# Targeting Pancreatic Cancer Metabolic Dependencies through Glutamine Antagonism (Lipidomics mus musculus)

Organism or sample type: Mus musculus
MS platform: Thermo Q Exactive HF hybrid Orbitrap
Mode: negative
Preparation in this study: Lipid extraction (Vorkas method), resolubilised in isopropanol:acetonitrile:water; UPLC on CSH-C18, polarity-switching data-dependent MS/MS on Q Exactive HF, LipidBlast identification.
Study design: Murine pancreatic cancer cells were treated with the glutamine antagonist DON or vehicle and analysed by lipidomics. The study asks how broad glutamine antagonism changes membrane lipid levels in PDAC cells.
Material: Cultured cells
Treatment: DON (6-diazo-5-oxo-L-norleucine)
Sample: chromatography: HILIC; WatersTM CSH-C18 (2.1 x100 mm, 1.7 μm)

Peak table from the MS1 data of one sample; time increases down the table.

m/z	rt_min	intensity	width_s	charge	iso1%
630.560	15.75	4.2e4	4	-	-
713.573	15.75	1.9e4	7	-	-
702.598	15.75	1.1e4	17	-	-
423.421	15.77	6.3e4	14	1	30
724.647	15.77	3.7e4	5	-	-
637.589	15.77	3.6e4	8	1	44
627.561	15.77	3.2e4	6	1	50
700.602	15.77	3.0e4	5	-	-
708.642	15.77	1.9e4	9	-	-
838.595	15.77	1.2e4	5	-	-
751.566	15.77	1.1e4	5	-	-
757.632	15.77	8.2e3	12	-	-
675.616	15.77	7.4e3	8	-	-
787.557	15.77	6.9e3	16	-	-
841.570	15.77	6.3e3	7	-	-
859.664	15.80	5.5e4	5	-	-
832.644	15.80	4.8e4	5	-	-
689.573	15.80	4.2e4	8	1	47
670.572	15.80	4.2e4	4	-	-
782.608	15.80	3.6e4	9	1	51
701.607	15.80	3.4e4	5	-	-
632.599	15.80	2.1e4	10	-	-
792.582	15.80	1.5e4	8	1	81
806.598	15.80	1.3e4	9	-	-
896.657	15.80	6.9e3	10	-	-
663.557	15.82	4.1e4	10	1	38
731.584	15.82	1.7e4	8	-	-
477.198	15.82	7.2e3	14	-	-
708.543	15.84	4.6e4	5	-	-
624.558	15.84	3.8e4	5	1	45
687.558	15.84	3.2e4	8	-	-
614.529	15.84	2.3e4	8	-	-
885.708	15.84	1.6e4	5	-	-
982.729	15.84	7.8e3	5	-	-
721.611	15.86	4.8e4	5	1	47
928.703	15.86	3.8e4	8	1	63
715.610	15.86	3.7e4	5	-	-
642.562	15.86	3.5e4	8	-	-
694.592	15.86	2.2e4	6	-	-
840.611	15.86	1.8e4	8	-	-
718.636	15.86	1.8e4	6	-	-
646.615	15.86	1.6e4	10	-	-
685.591	15.86	1.3e4	6	-	-
807.602	15.86	8.1e3	9	-	-
971.644	15.86	7.5e3	25	-	-
595.418	15.86	6.6e3	26	-	-
578.417	15.88	4.6e4	73	1	12
902.686	15.88	3.9e4	8	1	65
709.530	15.88	2.1e4	52	-	-
961.659	15.88	1.8e4	5	-	-
730.647	15.88	1.7e4	9	1	43
741.625	15.88	1.3e4	9	-	-
378.153	15.88	9.1e3	23	-	-
375.179	15.88	7.7e3	25	-	-
765.625	15.88	7.4e3	14	-	-
518.396	15.88	7.0e3	39	-	-
738.626	15.88	6.9e3	10	-	-
406.227	15.88	6.7e3	13	-	-
508.148	15.88	6.5e3	16	-	-
840.567	15.88	6.3e3	16	-	-
435.332	15.88	6.3e3	13	-	-
931.666	15.90	5.7e4	5	1	59
1037.713	15.90	5.4e4	5	1	83
958.685	15.90	5.3e4	5	1	60
1023.698	15.90	5.1e4	5	1	69
799.670	15.90	4.2e4	5	1	45
934.641	15.90	3.1e4	5	1	44
563.399	15.90	2.7e4	77	-	-
1031.696	15.90	2.5e4	5	-	-
716.632	15.90	1.6e4	9	-	-
627.521	15.90	1.5e4	23	-	-
683.505	15.90	1.4e4	14	-	-
935.727	15.90	1.0e4	14	-	-
807.626	15.90	7.9e3	11	-	-
507.146	15.90	7.9e3	25	-	-
565.348	15.90	7.8e3	27	-	-
727.484	15.90	7.3e3	23	-	-
441.287	15.90	7.2e3	16	-	-
560.248	15.90	6.9e3	18	-	-
570.348	15.90	6.8e3	13	-	-
729.626	15.92	1.1e4	20	1	46
747.430	15.92	9.1e3	48	-	-
553.370	15.92	8.0e3	56	-	-
353.342	15.92	7.9e3	12	-	-
447.350	15.92	6.5e3	11	-	-
613.542	15.95	4.5e4	4	1	46
689.573	15.95	2.9e4	8	-	-
715.589	15.95	1.7e4	5	-	-
615.513	15.97	4.7e4	5	1	48
625.542	15.97	3.7e4	5	-	-
641.537	15.97	2.9e4	7	-	-
1487.356	15.97	2.7e4	5	1	123
683.540	15.97	1.8e4	6	-	-
631.508	15.97	1.7e4	7	-	-
642.531	15.97	1.5e4	5	-	-
826.634	15.97	1.0e4	6	-	-
733.585	15.97	6.9e3	33	-	-
929.598	15.97	6.1e3	27	-	-
693.568	15.99	4.0e4	11	1	35
794.409	15.99	2.5e4	8	-	-
651.558	15.99	2.2e4	14	-	-
710.558	15.99	1.8e4	5	1	43
391.426	15.99	1.0e4	56	-	-
896.721	16.01	5.0e4	4	1	53
670.592	16.01	3.9e4	5	-	-
850.634	16.01	2.5e4	9	-	-
671.595	16.03	3.8e4	6	-	-
771.648	16.03	1.4e4	10	-	-
938.692	16.05	6.2e4	4	-	-
854.583	16.05	2.9e4	51	1	55
902.694	16.05	2.2e4	4	-	-
886.697	16.05	2.0e4	7	-	-
832.537	16.05	8.0e3	65	-	-
416.953	16.05	7.7e3	36	-	-
722.631	16.07	4.9e4	6	1	46
902.855	16.07	3.8e4	10	-	-
788.639	16.07	3.5e4	7	-	-
768.651	16.07	3.5e4	6	-	-
930.887	16.07	3.4e4	7	1	59
709.278	16.07	2.8e4	10	1	40
358.995	16.07	2.6e4	90	-	-
728.539	16.07	2.6e4	10	-	-
709.951	16.07	2.4e4	7	-	-
726.541	16.07	2.2e4	10	-	-
878.697	16.07	2.2e4	5	-	-
455.014	16.07	1.9e4	73	-	-
778.657	16.07	1.8e4	8	-	-
521.275	16.07	1.7e4	26	-	-
764.642	16.07	1.4e4	8	-	-
1331.215	16.07	1.3e4	8	-	-
720.651	16.07	1.3e4	4	-	-
794.562	16.07	1.0e4	42	-	-
765.520	16.07	1.0e4	15	-	-
352.978	16.07	1.0e4	14	-	-
523.001	16.07	9.8e3	69	-	-
768.672	16.07	9.7e3	19	-	-
508.985	16.07	9.1e3	23	-	-
395.151	16.07	7.2e3	62	-	-
451.285	16.07	6.8e3	36	-	-
659.548	16.07	6.7e3	50	-	-
555.214	16.07	6.7e3	42	-	-
664.625	16.10	4.9e4	5	-	-
517.393	16.10	2.7e4	69	-	-
501.242	16.10	2.2e4	195	-	-
713.615	16.10	2.1e4	6	-	-
387.026	16.10	2.1e4	192	-	-
437.436	16.10	1.7e4	12	-	-
569.230	16.10	1.4e4	26	-	-
448.274	16.10	1.0e4	86	-	-
523.256	16.10	7.7e3	23	-	-
761.614	16.10	7.7e3	8	-	-
457.988	16.10	7.0e3	146	-	-
531.000	16.10	6.5e3	83	-	-
650.610	16.10	6.5e3	7	-	-
567.391	16.10	6.5e3	21	-	-
394.296	16.10	6.2e3	34	-	-
708.607	16.13	4.2e4	6	-	-
745.632	16.13	1.9e4	11	-	-
443.972	16.13	7.4e3	17	-	-
597.262	16.13	6.9e3	79	-	-
887.723	16.15	5.0e4	4	-	-
448.997	16.15	1.6e4	148	-	-
426.982	16.15	1.3e4	48	-	-
391.153	16.15	1.1e4	19	-	-
840.568	16.15	8.3e3	25	-	-
469.029	16.15	7.3e3	130	-	-
869.634	16.15	7.0e3	8	-	-
451.309	16.15	6.4e3	13	-	-
1562.375	16.17	3.3e4	4	-	-
473.177	16.17	1.2e4	98	-	-
579.412	16.17	1.0e4	85	-	-
707.558	16.17	9.7e3	29	-	-
375.985	16.17	9.2e3	118	-	-
430.969	16.17	6.6e3	84	-	-
862.691	16.19	6.4e4	6	1	59
914.723	16.19	2.1e4	8	1	49
651.913	16.19	8.0e3	45	-	-
504.217	16.19	6.6e3	72	-	-
888.707	16.22	5.7e4	9	1	58
691.589	16.22	2.2e4	9	-	-
717.604	16.22	9.1e3	9	-	-
875.695	16.24	4.9e4	5	1	46
848.676	16.24	4.5e4	6	1	55
645.532	16.24	2.5e4	33	1	50
691.538	16.24	1.8e4	15	1	48
698.911	16.24	9.8e3	140	-	-
655.552	16.26	4.4e4	11	1	52
681.509	16.26	4.1e4	11	1	47
740.642	16.26	3.3e4	4	-	-
724.647	16.26	1.9e4	4	-	-
695.584	16.26	1.6e4	8	-	-
787.556	16.26	1.1e4	26	-	-
653.573	16.26	1.1e4	8	-	-
738.662	16.26	9.8e3	8	-	-
729.564	16.26	7.4e3	13	-	-
784.623	16.28	3.5e4	5	1	45
391.148	16.28	6.9e3	6	-	-
622.615	16.30	3.7e4	5	-	-
782.598	16.30	3.6e4	5	-	-
884.721	16.30	2.5e4	5	-	-
755.653	16.30	1.8e4	6	1	53
752.678	16.30	1.1e4	8	-	-
785.663	16.30	7.4e3	12	-	-
737.642	16.32	5.7e4	6	1	49
720.652	16.32	4.6e4	6	1	54
734.668	16.32	3.5e4	8	1	37
696.607	16.32	3.3e4	5	-	-
702.618	16.32	2.3e4	5	-	-
857.558	16.32	1.6e4	65	1	61
956.734	16.32	1.4e4	5	1	68
712.647	16.32	7.7e3	5	-	-
361.969	16.32	6.8e3	108	-	-
729.638	16.34	4.4e4	6	-	-
726.663	16.34	2.5e4	5	1	52
1345.918	16.34	1.4e4	6	1	74
477.468	16.34	8.3e3	29	-	-
1422.954	16.34	6.7e3	5	-	-
1371.934	16.36	3.7e4	5	1	72
930.719	16.36	2.9e4	6	1	59
786.640	16.36	2.8e4	6	-	-
759.648	16.36	9.7e3	12	-	-
1393.916	16.36	8.9e3	5	-	-
469.318	16.36	6.1e3	23	-	-
502.246	16.36	6.0e3	18	-	-
703.568	16.39	2.4e4	14	1	56
1397.950	16.41	2.8e4	5	1	87
686.603	16.41	1.9e4	7	-	-
451.452	16.43	4.7e4	10	1	33
665.574	16.43	2.5e4	7	-	-
1423.967	16.45	1.6e4	5	1	96
733.585	16.45	8.3e3	50	-	-
686.559	16.47	1.2e4	7	-	-
659.538	16.47	1.2e4	5	-	-
712.575	16.47	1.1e4	7	-	-
695.584	16.47	9.7e3	7	-	-
721.600	16.47	7.6e3	7	-	-
795.630	16.50	5.3e4	5	1	64
709.599	16.50	4.8e4	7	1	49
641.573	16.50	2.4e4	5	-	-
725.642	16.50	2.0e4	7	-	-
669.569	16.50	1.9e4	8	-	-
822.441	16.50	1.3e4	11	1	41
653.573	16.50	1.1e4	8	-	-
796.704	16.50	6.3e3	8	-	-
643.545	16.52	1.1e4	7	-	-
799.679	16.52	1.1e4	12	-	-
825.415	16.52	9.6e3	11	-	-
772.660	16.52	6.0e3	6	-	-
696.652	16.54	5.0e4	5	1	55
693.605	16.54	3.1e4	8	1	48
682.636	16.54	1.6e4	5	-	-
679.589	16.54	7.3e3	12	-	-
720.651	16.56	3.6e4	5	1	37
1710.413	16.56	1.8e4	5	-	-
743.653	16.58	1.5e4	16	1	34
680.620	16.60	5.7e4	5	-	-
724.646	16.60	5.0e4	5	-	-
904.871	16.60	3.9e4	5	-	-
678.641	16.60	2.8e4	5	-	-
738.661	16.60	2.2e4	4	-	-
770.668	16.60	2.0e4	5	-	-
393.172	16.60	1.7e4	215	-	-
606.449	16.60	1.6e4	73	-	-
773.663	16.60	1.6e4	12	1	39
621.459	16.60	1.4e4	33	-	-
515.258	16.60	1.4e4	119	-	-
801.605	16.60	1.3e4	59	-	-
390.001	16.60	1.3e4	9	-	-
766.658	16.60	1.1e4	7	-	-
746.644	16.60	1.1e4	13	-	-
391.152	16.60	1.0e4	23	-	-
919.602	16.60	8.5e3	89	-	-
794.562	16.60	7.7e3	21	-	-
751.578	16.60	7.4e3	39	-	-
634.346	16.60	6.3e3	31	-	-
825.588	16.60	6.2e3	13	-	-
962.636	16.60	6.0e3	42	-	-
1373.949	16.63	3.9e4	6	1	72
1421.948	16.63	2.9e4	7	1	77
747.600	16.63	1.9e4	43	1	58
780.593	16.63	9.3e3	45	-	-
770.688	16.63	8.8e3	8	-	-
990.658	16.63	8.2e3	46	-	-
719.620	16.63	8.2e3	12	-	-
1449.978	16.63	7.9e3	9	1	99
541.165	16.63	7.9e3	34	-	-
539.338	16.63	7.6e3	29	-	-
367.274	16.63	6.5e3	11	-	-
781.570	16.65	5.3e4	88	1	34
414.147	16.65	6.6e3	107	-	-
473.218	16.65	6.5e3	35	-	-
1425.982	16.67	6.6e4	5	1	87
1447.964	16.67	1.9e4	4	-	-
739.659	16.72	4.3e4	15	1	53
1451.998	16.72	2.3e4	5	1	90
465.468	16.72	1.4e4	13	-	-
736.684	16.74	2.5e4	11	1	56
605.446	16.76	3.9e4	75	-	-
810.630	16.76	2.8e4	4	-	-
651.913	16.76	1.7e4	8	-	-
783.684	16.76	1.2e4	12	1	59
627.551	16.76	9.0e3	56	-	-
681.605	16.76	7.2e3	5	-	-
378.154	16.76	6.4e3	13	-	-
1413.982	16.78	1.4e4	5	1	121
740.679	16.78	1.1e4	7	-	-
730.649	16.78	1.1e4	12	1	43
595.418	16.78	1.0e4	56	1	47
753.549	16.81	3.9e4	72	-	-
757.669	16.81	2.2e4	11	1	59
754.694	16.81	1.3e4	11	1	57
787.679	16.81	8.6e3	9	-	-
622.437	16.81	6.3e3	55	-	-
722.668	16.83	4.7e4	5	1	54
698.623	16.83	3.0e4	5	-	-
896.656	16.83	9.6e3	93	-	-
755.653	16.83	7.8e3	12	-	-
784.705	16.83	6.2e3	8	-	-
750.575	16.85	1.3e4	67	-	-
754.551	16.87	2.0e4	87	-	-
936.702	16.87	1.8e4	121	-	-
989.656	16.87	6.9e3	59	-	-
475.175	16.87	6.0e3	16	-	-
1401.981	16.89	5.3e4	6	1	95
1449.979	16.89	2.5e4	6	1	74
1423.964	16.89	1.8e4	5	1	67
763.646	16.89	1.7e4	5	-	-
755.545	16.89	1.6e4	63	-	-
1375.965	16.89	1.6e4	5	1	83
852.607	16.89	1.3e4	148	1	67
559.441	16.91	2.9e4	65	1	37
837.560	16.91	7.8e3	60	-	-
802.607	16.91	7.7e3	65	-	-
622.462	16.91	6.4e3	26	-	-
910.685	16.91	6.1e3	61	-	-
1454.013	16.94	3.4e4	5	1	85
721.636	16.94	1.8e4	8	1	52
737.631	16.94	1.2e4	8	1	57
711.614	16.94	9.2e3	5	-	-
479.483	16.96	3.8e4	16	1	35
695.621	16.96	3.4e4	8	1	44
863.693	16.96	2.9e4	5	-	-
669.605	16.96	1.4e4	5	-	-
850.472	16.96	9.9e3	9	-	-
930.600	16.96	8.2e3	64	-	-
727.658	16.98	1.9e4	7	1	47
675.630	17.00	1.9e4	7	1	51
764.580	17.00	1.6e4	59	-	-
771.684	17.00	1.6e4	10	1	58
483.327	17.00	1.3e4	121	-	-
724.684	17.00	1.2e4	9	-	-
801.695	17.02	1.8e4	9	1	59
774.676	17.02	1.2e4	9	1	56
756.549	17.02	1.1e4	59	-	-
798.720	17.02	9.6e3	9	1	62
768.710	17.02	8.8e3	21	-	-
744.665	17.02	7.4e3	7	-	-
712.639	17.04	5.8e4	5	1	59
722.668	17.04	3.2e4	5	-	-
895.657	17.04	2.0e4	157	-	-
937.704	17.07	1.4e4	146	-	-
809.583	17.07	7.3e3	36	-	-
783.569	17.09	6.7e3	60	-	-
763.577	17.11	2.8e4	89	-	-
1619.371	17.11	6.2e3	5	-	-
1617.389	17.13	7.2e3	5	-	-
1430.013	17.15	3.4e4	6	1	78
1456.029	17.15	3.2e4	6	1	85
1403.996	17.15	2.2e4	5	1	63
929.598	17.15	1.0e4	50	-	-
894.654	17.17	3.0e4	158	-	-
717.572	17.17	2.5e4	51	1	48
926.623	17.17	1.8e4	71	1	74
1478.008	17.17	6.7e3	5	-	-
902.646	17.17	6.4e3	30	-	-
511.149	17.17	6.0e3	44	-	-
741.674	17.19	4.2e4	5	1	47
738.699	17.19	3.8e4	5	1	61
714.654	17.19	1.7e4	5	-	-
811.716	17.19	1.2e4	9	-	-
866.601	17.19	9.4e3	70	-	-
785.700	17.22	3.2e4	8	1	55
782.726	17.22	2.2e4	9	1	55
493.499	17.22	1.5e4	22	-	-
758.681	17.22	1.5e4	8	1	55
815.711	17.22	8.9e3	9	-	-
824.618	17.24	3.0e4	86	1	39
843.651	17.24	1.8e4	80	1	64
750.699	17.24	8.1e3	5	-	-
881.609	17.24	7.3e3	40	-	-
753.674	17.24	6.8e3	6	-	-
493.365	17.24	6.5e3	81	-	-
371.066	17.26	1.5e4	120	-	-
451.309	17.26	6.3e3	39	-	-
791.678	17.28	2.6e4	8	1	61
791.609	17.28	9.9e3	68	-	-
379.278	17.28	6.0e3	13	-	-
882.582	17.30	1.1e4	68	-	-
730.629	17.30	7.9e3	134	-	-
869.634	17.30	7.3e3	117	-	-
